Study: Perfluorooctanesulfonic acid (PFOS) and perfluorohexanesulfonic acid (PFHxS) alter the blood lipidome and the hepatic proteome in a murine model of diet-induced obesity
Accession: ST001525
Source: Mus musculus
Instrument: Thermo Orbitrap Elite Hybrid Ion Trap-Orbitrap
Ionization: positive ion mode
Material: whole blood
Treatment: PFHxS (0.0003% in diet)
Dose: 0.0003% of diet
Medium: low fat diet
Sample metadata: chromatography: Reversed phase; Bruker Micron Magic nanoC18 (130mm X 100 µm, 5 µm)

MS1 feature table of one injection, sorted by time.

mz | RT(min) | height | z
403.018 | 43.15 | 2.0e3 | -
387.275 | 43.15 | 1.8e3 | -
411.096 | 43.15 | 1.8e3 | -
778.229 | 43.15 | 1.7e3 | -
471.135 | 43.15 | 1.7e3 | -
370.085 | 43.15 | 1.7e3 | -
354.642 | 43.15 | 1.6e3 | -
363.251 | 43.15 | 1.6e3 | -
619.133 | 43.15 | 1.6e3 | -
428.374 | 43.15 | 1.5e3 | -
812.615 | 43.15 | 1.3e3 | -
409.115 | 43.23 | 1.2e4 | 1
840.440 | 43.23 | 3.5e3 | 1
354.717 | 43.23 | 1.8e3 | -
1077.304 | 43.23 | 1.5e3 | -
355.405 | 43.23 | 1.5e3 | -
429.629 | 43.23 | 1.4e3 | -
354.649 | 43.28 | 2.7e3 | -
354.677 | 43.28 | 2.5e3 | -
354.782 | 43.28 | 1.6e3 | -
428.594 | 43.28 | 1.3e3 | -
354.774 | 43.32 | 1.4e3 | -
354.707 | 43.42 | 1.9e3 | -
355.589 | 43.42 | 1.1e3 | -
1072.305 | 43.47 | 2.1e4 | 1
382.045 | 43.47 | 1.6e4 | 1
417.040 | 43.47 | 1.6e4 | -
873.199 | 43.47 | 1.5e4 | 1
1152.281 | 43.47 | 1.4e4 | 1
760.199 | 43.47 | 1.3e4 | -
638.145 | 43.47 | 1.2e4 | 1
1225.297 | 43.47 | 1.1e4 | -
1151.279 | 43.47 | 1.1e4 | -
761.199 | 43.47 | 1.1e4 | 1
789.618 | 43.47 | 1.0e4 | 1
711.110 | 43.47 | 1.0e4 | -
353.267 | 43.47 | 9.4e3 | -
1054.294 | 43.47 | 9.0e3 | -
727.160 | 43.47 | 8.4e3 | -
595.136 | 43.47 | 7.0e3 | -
